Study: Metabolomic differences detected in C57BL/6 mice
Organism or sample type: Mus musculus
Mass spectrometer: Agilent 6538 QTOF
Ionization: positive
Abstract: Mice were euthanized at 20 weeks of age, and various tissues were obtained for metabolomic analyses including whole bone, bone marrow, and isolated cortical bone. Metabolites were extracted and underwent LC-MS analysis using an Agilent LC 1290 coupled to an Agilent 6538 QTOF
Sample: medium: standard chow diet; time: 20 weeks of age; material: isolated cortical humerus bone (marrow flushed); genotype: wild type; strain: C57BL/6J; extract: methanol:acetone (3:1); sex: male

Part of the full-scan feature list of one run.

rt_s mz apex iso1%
631 324.886 1.2e3 -
634 133.072 1.5e3 -
637 123.962 4.0e3 -
637 221.874 1.6e3 -
638 240.839 1.8e3 -
638 215.119 1.1e3 -
639 204.884 2.2e3 -
639 166.128 1.9e3 -
642 148.110 2.2e3 -
642 158.959 1.8e3 -
645 115.956 3.6e3 -
645 114.914 3.2e3 -
645 197.910 1.4e3 -
648 241.877 2.2e3 -
648 243.936 1.5e3 -
648 197.891 1.3e3 -
648 193.991 1.2e3 -
648 132.099 1.2e3 -
649 161.101 1.2e3 -
650 120.964 3.9e3 -
650 139.104 1.8e3 -
652 141.953 3.6e3 -
652 305.148 1.7e3 -
652 289.119 1.1e3 -
653 285.276 1.7e3 -
653 126.089 1.6e3 -
654 172.861 1.5e3 -
654 222.895 1.1e3 -
657 577.813 1.1e3 -
660 214.136 2.0e3 -
664 213.881 2.2e3 -
664 105.068 1.1e3 -
665 114.914 3.4e3 -
665 132.099 1.5e3 -
665 246.857 1.3e3 -
665 148.906 1.3e3 -
667 121.086 1.5e3 -
667 297.164 1.2e3 -
667 104.954 1.1e3 -
668 305.154 1.9e3 -
669 115.956 3.5e3 -
669 148.110 1.9e3 -
673 141.957 2.9e3 -
673 285.276 1.6e3 -
673 197.910 1.3e3 -
675 184.883 4.4e3 -
675 126.961 3.5e3 -
675 114.955 2.6e3 -
675 179.904 1.2e3 -
675 149.935 1.2e3 -
676 157.886 1.5e3 -
676 240.834 1.3e3 -
676 107.070 1.3e3 -
678 141.953 2.8e3 -
679 136.927 7.7e3 -
679 108.957 4.1e3 -
679 197.915 1.2e3 -
680 114.088 1.4e3 -
683 193.991 1.4e3 -
683 297.164 1.1e3 -
684 289.119 1.4e3 -
686 120.968 3.5e3 -
686 305.148 1.8e3 -
686 161.981 1.5e3 -
686 301.134 1.3e3 -
686 134.891 1.3e3 -
687 220.880 1.2e3 -
688 324.886 1.2e3 -
690 204.889 1.8e3 -
693 217.097 3.4e3 -
695 198.125 1.1e3 -
697 139.100 1.6e3 -
698 138.965 1.2e3 -
699 120.964 2.6e3 -
699 240.839 1.6e3 -
699 152.901 1.5e3 -
701 102.127 2.3e3 -
701 134.887 1.1e3 -
703 130.155 1.5e3 -
705 231.905 3.4e3 -
705 318.871 1.1e3 -
706 126.961 2.1e3 -
706 132.063 1.6e3 -
707 204.884 1.7e3 -
707 179.904 1.3e3 -
707 241.882 1.2e3 -
709 305.154 1.9e3 -
709 220.932 1.4e3 -
709 197.915 1.1e3 -
710 174.143 3.5e3 -
710 148.110 1.7e3 -
712 108.961 3.4e3 -
712 239.234 1.2e3 -
713 120.078 2.0e3 -
713 161.981 1.4e3 -
717 114.914 2.5e3 -
717 141.957 2.2e3 -
718 215.083 1.1e3 -
720 166.128 1.7e3 -
720 241.877 1.4e3 -
720 114.088 1.3e3 -
720 134.891 1.1e3 -
725 137.958 2.6e3 -
725 111.940 2.4e3 -
727 126.961 2.1e3 -
727 324.886 1.4e3 -
729 204.884 1.6e3 -
729 220.932 1.3e3 -
729 289.119 1.2e3 -
731 305.154 1.6e3 -
732 139.100 1.7e3 -
732 172.089 1.2e3 -
733 161.977 1.4e3 -
735 116.102 1.1e3 -
736 198.121 1.1e3 -
736 554.896 1.1e3 -
737 555.101 1.2e3 -
737 116.928 1.2e3 -
739 102.127 2.0e3 -
740 157.891 1.2e3 -
743 111.943 1.9e3 -
743 162.123 1.5e3 -
743 305.148 1.5e3 -
744 285.276 2.3e3 -
746 324.886 1.2e3 -
747 200.852 1.3e3 -
747 1243.955 1.2e3 -
747 198.125 1.2e3 -
748 213.881 1.3e3 -
750 231.900 2.2e3 -
750 239.234 1.2e3 -
752 217.103 4.5e3 -
755 220.932 1.4e3 -
757 173.076 1.3e3 -
758 141.953 1.9e3 -
758 212.135 1.4e3 -
758 178.884 1.3e3 -
759 148.110 1.8e3 -
759 166.128 1.7e3 -
759 581.715 1.4e3 -
759 241.882 1.4e3 -
762 107.965 6.4e3 -
762 301.134 1.5e3 -
763 297.164 1.4e3 -
765 305.154 2.1e3 -
765 172.856 1.1e3 -
766 590.319 1.5e3 -
767 137.106 3.3e3 -
767 226.948 3.0e3 -
769 123.962 3.1e3 -
772 124.963 4.4e3 -
772 115.956 2.9e3 -
772 148.906 1.5e3 -
772 139.104 1.3e3 -
773 128.948 1.5e3 -
774 217.097 4.0e3 -
774 1243.959 1.3e3 -
776 157.886 1.2e3 -
777 162.123 1.5e3 -
781 108.957 2.9e3 -
781 109.073 1.7e3 -
782 124.963 3.8e3 -
782 231.905 2.4e3 -
782 102.127 1.9e3 -
782 166.133 1.3e3 -
782 291.187 1.2e3 -
784 148.110 1.7e3 -
785 204.889 1.7e3 -
788 245.095 1.7e3 -
791 128.069 1.2e3 -
793 166.128 1.9e3 -
793 285.271 1.9e3 -
793 161.981 1.2e3 -
796 137.958 2.5e3 -
796 226.152 1.3e3 -
796 179.904 1.2e3 -
797 217.097 3.5e3 -
797 120.964 2.6e3 -
797 175.118 1.1e3 -
799 120.968 2.8e3 -
799 241.877 1.2e3 -
800 141.953 2.1e3 -
804 291.187 1.1e3 -
804 198.909 1.1e3 -
806 114.088 1.1e3 -
807 216.918 1.3e3 -
810 164.925 1.9e3 -
812 138.101 7.9e3 -
812 250.174 1.3e3 -
812 201.883 1.1e3 -
815 217.103 3.8e3 -
816 204.884 1.2e3 -
818 142.970 3.7e3 -
818 139.104 1.6e3 -
819 102.951 1.6e3 -
825 120.964 3.6e3 -
825 123.962 2.3e3 -
825 267.113 1.2e3 -
826 161.977 1.3e3 -
826 250.174 1.2e3 -
827 110.941 1.6e3 -
827 162.912 1.4e3 -
830 158.959 1.5e3 -
830 102.127 1.1e3 -
831 100.956 5.0e3 -
831 108.961 2.3e3 -
831 285.271 1.5e3 -
833 114.955 1.6e3 -
833 148.110 1.2e3 -
834 111.940 1.6e3 -
837 141.957 2.2e3 -
838 138.101 8.0e3 -
840 285.276 2.4e3 -
841 116.928 1.7e3 -
841 114.914 1.5e3 -
841 269.129 1.3e3 -
841 166.128 1.2e3 -
844 111.943 2.1e3 -
844 226.152 1.1e3 -
846 102.123 1.5e3 -
846 114.088 1.3e3 -
849 285.276 2.2e3 -
849 305.154 1.6e3 -
851 142.970 2.3e3 -
852 231.905 2.0e3 -
853 289.119 1.2e3 -
855 123.962 2.7e3 -
855 112.046 1.1e3 -
856 120.968 3.4e3 -
857 111.940 1.7e3 -
857 213.886 1.2e3 -
859 117.931 1.4e3 -
859 102.053 1.2e3 -
860 217.097 4.4e3 -
860 109.099 1.2e3 -
861 301.134 1.7e3 -
861 305.154 1.4e3 -
861 239.234 1.2e3 -
864 158.972 1.9e3 -
864 213.881 1.1e3 -
865 120.078 1.5e3 -
865 160.176 1.3e3 -
870 114.914 1.7e3 -
871 161.977 1.6e3 -
874 130.998 2.3e3 -
875 195.909 1.3e3 -
875 172.089 1.2e3 -
876 158.972 1.5e3 -
876 126.965 1.4e3 -
876 215.119 1.1e3 -
878 162.916 1.8e3 -
878 166.128 1.4e3 -
879 138.097 7.9e3 -
879 217.103 4.7e3 -
879 123.962 2.6e3 -
880 126.961 1.9e3 -
883 143.991 1.8e3 -
883 193.991 1.1e3 -
885 102.951 1.8e3 -
886 120.968 2.5e3 -
886 110.945 1.7e3 -
887 285.276 1.8e3 -
887 297.164 1.4e3 -
887 146.077 1.2e3 -
889 102.127 1.5e3 -
890 110.941 2.1e3 -
890 305.154 1.6e3 -
890 158.959 1.5e3 -
890 218.915 1.5e3 -
890 109.099 1.2e3 -
890 116.973 1.2e3 -
891 143.995 1.6e3 -
891 425.210 1.3e3 -
893 137.106 2.2e3 -
893 148.110 1.9e3 -
893 231.900 1.4e3 -
893 267.261 1.3e3 -
894 231.905 2.5e3 -
897 173.076 1.1e3 -
898 158.976 1.5e3 -
900 138.101 7.1e3 -
901 99.998 1.6e3 -
901 301.134 1.6e3 -
901 161.981 1.4e3 -
902 143.991 1.5e3 -
904 135.001 1.3e3 -
904 128.948 1.3e3 -
904 288.912 1.1e3 -
908 285.271 1.9e3 -
908 195.909 1.2e3 -
909 148.110 1.1e3 -
910 124.963 3.6e3 -
910 126.965 1.5e3 -
912 230.889 1.6e3 -
915 162.916 1.6e3 -
915 132.899 1.2e3 -
915 324.886 1.2e3 -
916 158.976 1.3e3 -
917 110.945 1.4e3 -
919 143.995 1.8e3 -
920 218.915 1.6e3 -
920 111.943 1.3e3 -
923 100.956 4.2e3 -
923 120.968 1.8e3 -
923 116.928 1.6e3 -
923 215.119 1.4e3 -
925 301.134 1.8e3 -
925 158.972 1.6e3 -
925 243.936 1.6e3 -
925 267.119 1.1e3 -
928 126.124 2.6e3 -
928 220.932 1.8e3 -
930 108.080 1.8e3 -
930 270.912 1.4e3 -
931 137.106 2.3e3 -
931 143.991 2.1e3 -
931 162.123 1.2e3 -
932 245.095 1.8e3 -
932 148.110 1.5e3 -
932 256.902 1.4e3 -
932 158.070 1.2e3 -
932 354.263 1.1e3 -
934 147.028 2.6e3 -
935 123.962 2.2e3 -
938 137.102 2.3e3 -
938 166.128 1.3e3 -
939 130.998 1.5e3 -
939 111.940 1.2e3 -
940 198.909 1.9e3 -
940 130.155 1.6e3 -
942 217.097 3.3e3 -
943 114.951 1.9e3 -
943 319.219 1.2e3 -
945 102.937 1.3e3 -
945 116.928 1.3e3 -
945 265.881 1.1e3 -
946 120.964 2.1e3 -
947 138.101 5.6e3 -
947 285.271 2.1e3 -
947 114.088 1.4e3 -
947 102.127 1.2e3 -
949 108.077 2.0e3 -
949 305.148 1.5e3 -
950 217.103 3.1e3 -
951 137.106 2.1e3 -
951 218.910 1.4e3 -
953 161.977 1.2e3 -
957 110.941 2.3e3 -
957 141.953 2.3e3 -
957 114.955 1.9e3 -
957 166.133 1.3e3 -
957 134.940 1.2e3 -
957 267.261 1.1e3 -
958 217.097 3.7e3 -
958 148.110 1.9e3 -
959 141.957 2.0e3 -
961 218.915 1.4e3 -
961 256.902 1.2e3 -
962 120.968 2.5e3 -
964 162.123 1.1e3 -
965 130.155 1.6e3 -
966 285.276 2.0e3 -
966 164.925 1.9e3 -
966 305.154 1.7e3 -
969 102.951 1.5e3 -
969 222.895 1.2e3 -
972 250.174 1.4e3 -
973 108.077 2.2e3 -
974 217.103 4.1e3 -
974 147.087 3.9e3 -
974 160.176 1.5e3 -
974 120.078 1.4e3 -
976 126.961 1.3e3 -
977 138.101 5.2e3 -
979 105.068 1.1e3 -
980 239.234 1.4e3 -
985 217.097 3.6e3 -
987 137.102 2.1e3 -
987 240.953 2.1e3 -
987 158.972 1.5e3 -
987 130.155 1.3e3 -
988 142.970 2.9e3 -
988 288.918 1.5e3 -
991 420.832 1.3e3 -
994 294.896 2.4e3 -
994 301.134 2.0e3 -
996 285.276 2.4e3 -
996 220.932 1.8e3 -
996 102.951 1.6e3 -
998 137.106 2.5e3 -
999 134.093 1.5e3 -
999 164.925 1.3e3 -
1000 158.976 1.8e3 -
1002 143.995 2.3e3 -
1002 425.210 1.2e3 -
1003 142.974 3.6e3 -
1003 231.249 1.4e3 -
1003 291.187 1.3e3 -
1003 259.108 1.2e3 -
1007 111.943 1.9e3 -
